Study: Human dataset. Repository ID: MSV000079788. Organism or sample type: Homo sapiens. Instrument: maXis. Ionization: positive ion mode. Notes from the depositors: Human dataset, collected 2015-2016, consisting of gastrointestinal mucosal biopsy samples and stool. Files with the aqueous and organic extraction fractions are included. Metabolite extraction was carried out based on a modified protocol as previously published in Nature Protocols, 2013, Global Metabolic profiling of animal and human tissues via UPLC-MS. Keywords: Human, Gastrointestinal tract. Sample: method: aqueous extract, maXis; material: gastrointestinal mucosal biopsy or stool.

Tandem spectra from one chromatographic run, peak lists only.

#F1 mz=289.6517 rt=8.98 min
m/z	Relative
102.0874	0.44
104.1042	0.41
124.9975	0.51
166.0577	0.36
170.9077	0.27
180.0767	0.33
180.9051	0.27
181.0208	0.47
184.0690	0.81
196.9249	0.99
198.1083	0.28
198.9256	0.39
199.9308	0.36
205.9251	0.30
214.9370	0.26
215.9471	0.31
223.9902	0.35
237.9842	1.00
240.0941	0.43
252.9475	0.53
255.9975	0.59
268.9999	0.45

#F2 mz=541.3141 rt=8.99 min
m/z	Relative
104.1045	0.38
146.9779	0.19
162.9417	0.03
180.9530	0.04
184.0688	0.06
339.2810	0.22
340.2802	0.05
441.2210	0.05
475.1977	0.06
485.2503	1.00
486.2551	0.07
504.3306	0.06
505.3374	0.03

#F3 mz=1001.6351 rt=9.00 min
m/z	Relative
104.1049	0.13
129.0990	0.05
184.0688	0.28
185.0670	0.03
258.1051	0.03
339.2772	0.04
480.3311	0.11
485.2513	0.04
504.3254	0.08
522.3412	1.00
523.3430	0.35
524.3484	0.11
544.3209	0.08

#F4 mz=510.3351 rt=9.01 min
m/z	Relative
98.9798	0.04
104.1040	0.10
124.9946	0.07
155.0045	0.06
161.1251	0.03
163.0154	0.03
173.0141	0.03
184.0662	1.00
185.0682	0.07
258.0975	0.05
327.2784	0.07
337.2590	0.08
338.2640	0.05
492.3279	0.04
510.3357	0.14

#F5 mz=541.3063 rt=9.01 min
m/z	Relative
104.1030	0.47
121.0950	0.03
124.9950	0.05
146.9770	0.19
180.9486	0.03
184.0670	0.10
240.0877	0.05
260.9164	0.03
316.9354	0.04
339.2750	0.24
340.2796	0.05
441.2168	0.05
445.2578	0.03
475.1923	0.10
485.2448	1.00
486.2446	0.13
504.3253	0.05
511.7747	0.04

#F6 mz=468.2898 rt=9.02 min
m/z	Relative
98.9812	0.18
109.0948	0.08
121.0991	0.07
142.0179	0.06
155.0059	0.06
189.0270	0.05
208.8884	0.07
210.9607	0.06
291.7706	0.06
293.7909	0.05
296.2818	0.32
297.2869	0.05
308.0516	0.06
326.0009	0.07
327.2751	1.00
328.2777	0.26
330.2910	0.06
335.8361	0.06
385.9538	0.07
407.2371	0.06
424.2590	0.06
465.2933	0.10

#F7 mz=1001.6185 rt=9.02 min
m/z	Relative
104.1026	0.31
120.0752	0.10
129.0983	0.13
136.0701	0.08
159.0832	0.09
163.0915	0.07
169.0909	0.07
184.0643	0.35
217.1301	0.10
339.2747	0.08
353.1853	0.09
480.2812	0.08
485.2431	0.07
504.3203	0.07
522.3358	1.00
523.3370	0.35
524.3378	0.10
525.3615	0.07
544.3149	0.14
545.3181	0.10
744.8991	0.07
961.9017	0.08

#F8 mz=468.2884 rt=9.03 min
m/z	Relative
85.0098	0.06
124.0101	0.07
130.9944	0.07
136.0566	0.06
151.1385	0.06
155.0052	0.22
156.0087	0.06
171.9693	0.06
173.0141	0.10
224.1151	0.06
227.1337	0.08
239.0104	0.07
253.2389	0.10
253.2669	0.06
290.8688	0.09
296.2818	0.33
327.2764	1.00
328.2788	0.20
329.2764	0.07
409.8600	0.06
421.9440	0.07
437.0995	0.06

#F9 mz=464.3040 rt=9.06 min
m/z	Relative
142.0228	0.04
155.0069	0.07
173.0191	0.03
292.2939	1.00
293.2976	0.24
294.3035	0.04
296.2844	0.03
310.3030	0.39
311.3058	0.09
312.3118	0.04
390.2685	0.11
446.2929	0.08
447.3006	0.03
464.3019	0.15

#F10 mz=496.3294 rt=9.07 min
m/z	Relative
103.0761	0.03
104.1051	0.14
124.9970	0.10
155.0065	0.03
166.0526	0.07
184.0696	1.00
186.0117	0.03
214.0345	0.04
258.1101	0.07
267.1160	0.03
304.9218	0.03
313.1334	0.04
313.2665	0.13
314.2873	0.03
317.9638	0.03
478.3212	0.05
496.3299	0.12

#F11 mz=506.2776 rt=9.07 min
m/z	Relative
104.1049	0.41
105.1088	0.05
124.9969	0.10
166.0600	0.05
184.0692	1.00
327.2802	0.03
337.2641	0.08
365.2980	0.03

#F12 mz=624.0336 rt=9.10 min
m/z	Relative
393.9691	0.04
455.9858	0.03
477.9888	0.04
540.0058	0.12
558.0160	0.05
622.0291	1.00

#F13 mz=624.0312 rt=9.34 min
m/z	Relative
455.9844	0.03
475.9916	0.03
477.9888	0.06
540.0045	0.15
558.0161	0.04
622.0291	1.00

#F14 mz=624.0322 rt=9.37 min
m/z	Relative
393.9691	0.03
475.9919	0.03
477.9874	0.06
540.0040	0.14
558.0158	0.05
622.0287	1.00

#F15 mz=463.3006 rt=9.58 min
m/z	Relative
155.0089	0.06
292.2991	0.03
294.3149	1.00
295.3168	0.09
312.3255	0.28
313.3244	0.04
392.2895	0.08
448.3159	0.11
463.3000	0.15

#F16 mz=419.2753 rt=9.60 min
m/z	Relative
124.9952	0.09
136.0571	0.08
140.0697	0.11
142.0599	0.12
149.0267	0.09
161.0956	0.09
177.1628	0.08
188.0757	0.08
193.9631	0.08
201.0192	0.08
203.9155	0.11
210.0813	0.08
210.9639	0.08
254.0015	0.08
257.9770	0.09
262.0447	0.08
296.2325	0.09
317.3176	0.10
377.0263	0.08
377.2116	0.08
415.6790	0.11
419.2729	1.00

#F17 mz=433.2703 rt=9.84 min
m/z	Relative
55.0725	0.09
97.9073	0.10
98.9861	0.09
113.0002	0.42
117.9631	0.12
136.9351	0.11
137.1304	0.10
163.1050	0.09
169.0249	1.00
178.0794	0.12
184.9890	0.11
190.0327	0.10
199.0231	0.09
212.0567	0.09
245.0466	0.13
273.2405	0.09
286.0811	0.11
321.9125	0.11
347.1953	0.09
361.8362	0.11
392.9228	0.09
394.7216	0.10

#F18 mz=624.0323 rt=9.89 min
m/z	Relative
455.9872	0.03
475.9907	0.04
477.9877	0.06
540.0046	0.15
558.0150	0.05
622.0287	1.00

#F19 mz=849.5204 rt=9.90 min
m/z	Relative
103.9881	0.09
112.9966	0.15
119.9033	0.09
120.0796	0.13
129.1019	0.17
136.0748	0.18
139.0975	0.09
169.0250	0.99
169.1333	0.12
187.0355	0.13
195.1138	0.13
213.0858	0.14
215.1020	0.15
269.1259	0.09
313.2739	1.00
314.2764	0.65
326.2247	0.12
407.2556	0.81
408.2584	0.09
463.2073	0.12
499.2370	0.12
783.4478	0.09

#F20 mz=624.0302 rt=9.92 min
m/z	Relative
475.9945	0.04
477.9889	0.05
540.0048	0.13
558.0150	0.06
622.0289	1.00
624.0323	0.03

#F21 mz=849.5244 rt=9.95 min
m/z	Relative
71.0934	0.09
102.0533	0.10
120.0808	0.24
129.0659	0.12
129.1006	0.30
130.0653	0.14
159.0923	0.18
169.0263	0.76
170.0264	0.09
185.0888	0.11
187.0388	0.11
213.0856	0.10
239.2412	0.11
313.2715	1.00
314.2798	0.33
339.2945	0.11
407.2527	0.45
447.2148	0.09
498.7530	0.10
582.8398	0.09
640.2847	0.09
683.3992	0.12

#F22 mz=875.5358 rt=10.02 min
m/z	Relative
110.0692	0.11
112.9997	0.13
120.0791	0.12
129.1011	0.26
136.0760	0.11
169.0249	1.00
170.0283	0.08
201.1234	0.08
209.8875	0.08
313.2715	0.84
314.2789	0.22
338.2738	0.10
339.2876	0.96
340.2894	0.21
407.2529	0.12
408.2506	0.13
433.2659	0.18
434.2627	0.07
447.2475	0.22
486.2535	0.08
630.7507	0.08
693.0748	0.08

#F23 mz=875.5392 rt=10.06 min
m/z	Relative
102.0540	0.05
113.0004	0.11
129.1014	0.09
155.0811	0.08
169.0255	1.00
170.0298	0.07
185.1610	0.06
195.1146	0.07
215.1345	0.07
265.2472	0.06
313.2734	0.56
314.2767	0.13
339.2884	0.55
340.2922	0.17
407.2511	0.20
433.2688	0.07
434.2753	0.05
445.5475	0.06
447.2454	0.07
448.2406	0.05
589.1627	0.06
598.3268	0.05

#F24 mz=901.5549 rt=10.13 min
m/z	Relative
113.0004	0.07
169.0257	1.00
187.0364	0.10
265.2526	0.05
339.2885	0.98
340.2914	0.28
433.2693	0.35
434.2717	0.05
473.2632	0.03
474.2624	0.03

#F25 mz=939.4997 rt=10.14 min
m/z	Relative
121.0808	0.17
129.1033	0.34
185.0924	0.24
212.1436	0.19
225.1724	0.18
306.1678	0.18
339.2155	0.24
339.2904	0.59
340.2958	0.44
355.1595	0.23
393.0036	0.23
416.1980	0.18
489.2253	0.65
490.2289	0.47
583.2065	0.22
623.6990	0.19
648.8082	0.19
657.2491	0.33
734.4005	0.20
880.4773	0.17
909.5146	0.18
939.4971	1.00

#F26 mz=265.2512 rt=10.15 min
m/z	Relative
98.9862	0.12
109.0996	0.11
118.8456	0.12
118.9187	0.27
136.9293	0.33
150.9465	1.00
154.9496	0.12
155.0924	0.10
168.9559	0.48
182.1102	0.11
186.9685	0.20
190.9609	0.12
208.9794	0.11
209.0570	0.10
209.9892	0.11
229.0066	0.12
233.8814	0.11
237.1241	0.10
239.0933	0.11
242.9955	0.12
247.2391	0.11
247.8709	0.12

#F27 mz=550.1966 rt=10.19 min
m/z	Relative
169.0249	0.13
170.9122	0.14
173.9994	0.13
184.0731	0.54
201.9308	0.15
209.9335	0.21
211.9163	0.76
212.9232	0.23
219.9443	0.14
227.9460	0.16
229.9270	0.63
230.9339	0.19
239.9478	0.29
247.9359	0.46
273.9532	0.17
285.9525	1.00
286.9564	0.15
336.1718	0.19
348.0811	0.14
431.1643	0.17
463.2126	0.14
486.1885	0.16

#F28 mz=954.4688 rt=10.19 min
m/z	Relative
113.0032	0.21
129.1019	0.21
226.1517	0.25
230.1179	0.27
296.9155	0.22
313.9244	0.36
320.1637	0.23
333.9298	0.60
339.2898	1.00
351.9392	0.90
487.1815	0.33
489.1882	0.26
504.1900	0.41
505.1944	0.30
507.2035	0.59
508.2000	0.24
512.2599	0.21
599.1838	0.29
616.1825	0.35
617.1835	0.25
618.1965	0.28
936.4531	0.26

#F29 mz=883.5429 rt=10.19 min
m/z	Relative
112.9998	0.15
120.0771	0.08
129.1024	0.06
135.1243	0.06
157.0915	0.06
157.1090	0.05
160.0930	0.09
169.0259	1.00
170.0306	0.07
187.0336	0.10
224.0998	0.06
226.0817	0.08
265.2514	0.06
339.2858	0.38
340.2896	0.08
341.2980	0.06
433.2644	0.16
434.2697	0.07
446.2061	0.05
473.2684	0.10
477.2692	0.06
766.7250	0.05

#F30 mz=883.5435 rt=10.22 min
m/z	Relative
102.0572	0.05
110.0715	0.05
113.0002	0.10
120.0793	0.07
129.1023	0.09
135.1151	0.07
146.0658	0.05
159.0867	0.05
169.0253	1.00
170.0354	0.05
183.1148	0.05
184.8566	0.05
265.2481	0.06
284.1238	0.06
339.2899	0.24
341.2930	0.06
420.2061	0.05
426.2690	0.05
433.2716	0.14
434.2784	0.05
473.2642	0.10
474.2640	0.07
